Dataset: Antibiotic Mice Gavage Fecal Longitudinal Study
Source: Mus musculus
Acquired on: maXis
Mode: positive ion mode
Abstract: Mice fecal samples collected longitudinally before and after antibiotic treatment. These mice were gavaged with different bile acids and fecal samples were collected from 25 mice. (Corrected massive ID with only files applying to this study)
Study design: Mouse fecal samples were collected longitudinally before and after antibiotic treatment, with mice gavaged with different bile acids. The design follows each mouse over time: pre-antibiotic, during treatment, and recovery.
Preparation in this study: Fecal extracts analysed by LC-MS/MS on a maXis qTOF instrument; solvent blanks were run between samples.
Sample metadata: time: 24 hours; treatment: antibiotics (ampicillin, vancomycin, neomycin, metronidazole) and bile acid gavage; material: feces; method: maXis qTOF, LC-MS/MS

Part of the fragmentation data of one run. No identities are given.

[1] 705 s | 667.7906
[
117.095:14
175.136:21
186.126:35
206.145:10
215.142:15
233.175:22
244.169:22
247.828:12
248.141:10
273.184:10
291.218:10
389.249:15
409.264:13
447.280:34
448.309:10
503.318:16
505.337:31
525.345:11
563.373:15
621.420:15
630.934:10
667.789:100
]

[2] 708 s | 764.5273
[
101.072:72
148.978:8
157.120:9
175.134:10
186.126:20
215.144:8
244.167:12
273.194:15
351.228:10
380.239:9
389.262:12
409.272:10
438.286:9
467.311:10
505.332:10
639.432:8
639.495:100
640.500:33
641.492:9
737.508:8
738.517:9
764.528:39
]

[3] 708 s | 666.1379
[
115.077:52
117.093:70
175.133:81
186.122:85
206.136:45
215.148:77
233.169:64
244.165:41
247.835:67
273.165:44
302.207:50
331.212:39
389.258:100
438.286:40
438.793:49
468.312:41
496.332:47
506.341:49
563.375:60
608.396:40
621.413:53
622.428:46
]

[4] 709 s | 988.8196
[
99.080:3
157.108:3
159.137:8
175.135:6
186.126:9
233.177:8
244.169:6
302.012:4
326.321:5
326.377:100
327.383:27
328.344:3
365.972:4
389.243:4
447.275:4
505.349:5
563.375:5
615.860:3
639.497:6
679.465:5
737.531:3
821.038:3
]

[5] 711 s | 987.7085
[
90.982:5
167.995:4
176.086:3
215.147:4
216.897:3
230.008:4
300.984:4
326.192:3
326.328:5
326.380:100
326.820:3
326.871:4
327.382:12
328.391:5
465.349:3
473.976:4
476.849:3
580.780:3
639.502:4
691.828:4
737.495:4
987.711:6
]

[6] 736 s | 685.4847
[
117.093:98
175.134:40
186.124:92
197.115:44
233.173:60
273.181:86
286.858:36
331.201:67
342.226:37
371.242:68
380.243:67
389.247:36
409.271:57
438.295:71
447.291:100
496.326:54
505.335:54
563.370:57
621.423:54
622.429:42
679.459:93
680.458:55
]

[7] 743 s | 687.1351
[
157.104:6
186.123:6
215.146:6
233.176:4
244.168:5
248.164:3
267.173:4
273.183:4
380.245:3
389.245:8
409.264:7
409.767:3
438.290:4
438.788:4
447.288:5
467.302:7
505.342:3
563.370:3
621.418:5
679.454:6
685.433:5
687.137:100
]

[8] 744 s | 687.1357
[
157.106:3
186.122:5
215.144:5
244.166:5
247.828:4
267.173:3
273.186:6
302.206:3
331.206:4
380.243:3
389.248:3
409.261:6
438.285:6
438.790:4
447.293:6
467.308:5
505.331:2
525.352:4
621.412:4
679.454:5
685.429:6
687.137:100
]

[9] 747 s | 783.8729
[
117.094:18
157.123:28
175.133:28
186.124:18
206.138:13
244.161:26
247.833:14
273.194:19
286.856:21
305.875:13
322.195:14
371.237:20
380.244:23
409.263:24
438.289:26
447.296:17
467.302:33
496.325:31
496.825:14
553.362:14
737.505:29
783.874:100
]

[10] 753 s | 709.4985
[
338.266:4
641.514:100
642.517:38
643.521:12
]

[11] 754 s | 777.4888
[
90.979:5
99.081:5
115.079:4
133.987:4
156.990:6
158.961:6
162.997:4
175.131:8
302.208:4
337.275:5
353.239:4
361.272:7
409.759:5
487.279:5
503.316:4
505.336:4
563.385:5
583.417:4
641.398:7
641.515:100
642.517:46
643.523:13
]

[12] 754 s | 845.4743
[
90.978:22
158.962:100
159.968:4
226.918:5
226.950:94
227.037:5
641.522:6
642.519:9
]

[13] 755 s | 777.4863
[
90.973:7
99.084:6
117.085:4
158.958:5
158.978:5
163.003:4
175.132:5
233.174:4
284.178:5
340.169:4
429.273:5
447.288:7
507.361:5
561.372:4
641.511:100
642.441:6
642.510:48
642.746:4
643.521:16
644.416:4
]

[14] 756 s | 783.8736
[
157.100:11
157.122:15
186.125:9
215.141:17
244.165:13
267.180:9
273.188:11
286.859:10
380.241:8
409.267:25
438.280:17
447.290:13
467.308:23
467.810:9
496.324:10
497.335:9
505.325:14
525.850:20
621.418:8
679.466:11
737.493:11
783.877:100
]

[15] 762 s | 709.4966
[
186.122:4
247.058:4
338.285:3
339.304:6
641.516:100
642.383:4
642.521:44
643.512:11
644.526:4
706.369:5
706.527:3
]

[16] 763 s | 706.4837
[
115.079:5
117.093:6
158.963:4
175.133:5
186.124:7
197.114:6
226.951:14
291.223:8
298.026:4
387.241:5
389.246:5
438.314:4
447.285:7
467.300:4
563.376:5
571.123:4
621.422:4
641.373:5
641.440:13
641.515:100
642.518:14
706.480:4
]

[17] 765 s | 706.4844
[
117.088:9
157.118:6
175.128:9
186.124:10
215.144:9
226.951:23
233.145:5
264.189:7
282.204:5
298.018:6
302.204:6
350.990:6
380.244:7
389.254:10
409.266:17
437.268:5
438.292:8
447.292:11
563.368:15
641.509:100
642.512:11
706.487:12
]

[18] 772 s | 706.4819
[
117.090:9
157.103:18
158.964:7
186.127:22
215.143:15
226.951:19
244.164:11
273.185:18
351.233:9
380.246:12
389.236:8
409.270:8
409.779:10
429.278:7
438.785:8
447.298:17
563.374:8
621.414:7
641.505:13
679.464:12
680.466:7
706.484:100
]

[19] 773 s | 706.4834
[
117.090:8
186.122:13
215.143:9
226.949:6
228.813:5
233.173:5
244.160:6
247.830:6
267.180:5
273.188:9
306.204:5
313.190:5
380.242:9
389.253:6
409.267:6
438.297:6
447.293:10
496.312:7
497.330:5
621.426:5
680.459:5
706.485:100
]

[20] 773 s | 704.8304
[
117.090:22
157.119:22
186.123:100
215.145:32
226.951:70
247.830:34
273.186:34
362.921:33
380.249:33
380.737:25
389.251:38
409.273:25
409.778:21
430.920:31
438.296:22
447.294:44
467.296:22
505.331:39
525.348:32
563.373:22
621.418:46
679.460:27
]

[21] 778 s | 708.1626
[
157.123:3
186.125:9
226.950:5
267.180:4
380.249:3
389.253:4
438.280:4
438.787:4
447.298:5
467.318:3
505.341:6
679.460:4
706.148:72
706.484:100
]

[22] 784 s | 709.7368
[
155.062:5
186.128:5
200.950:7
212.137:5
226.948:7
270.976:6
273.180:5
311.007:7
336.934:5
439.782:7
572.958:11
576.157:5
691.824:5
706.152:63
706.484:100
706.822:64
707.149:46
707.458:11
707.482:12
707.796:6
707.831:6
708.151:5
]

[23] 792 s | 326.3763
[
184.205:11
186.221:80
187.225:11
326.376:100
]

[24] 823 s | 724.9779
[
129.102:6
210.917:6
248.901:5
483.873:7
582.028:6
586.952:6
622.034:7
639.919:6
642.135:6
663.933:9
681.959:15
682.967:6
683.948:37
684.949:10
685.938:17
686.924:6
701.755:6
701.959:100
702.958:6
703.961:44
711.957:21
724.976:17
]
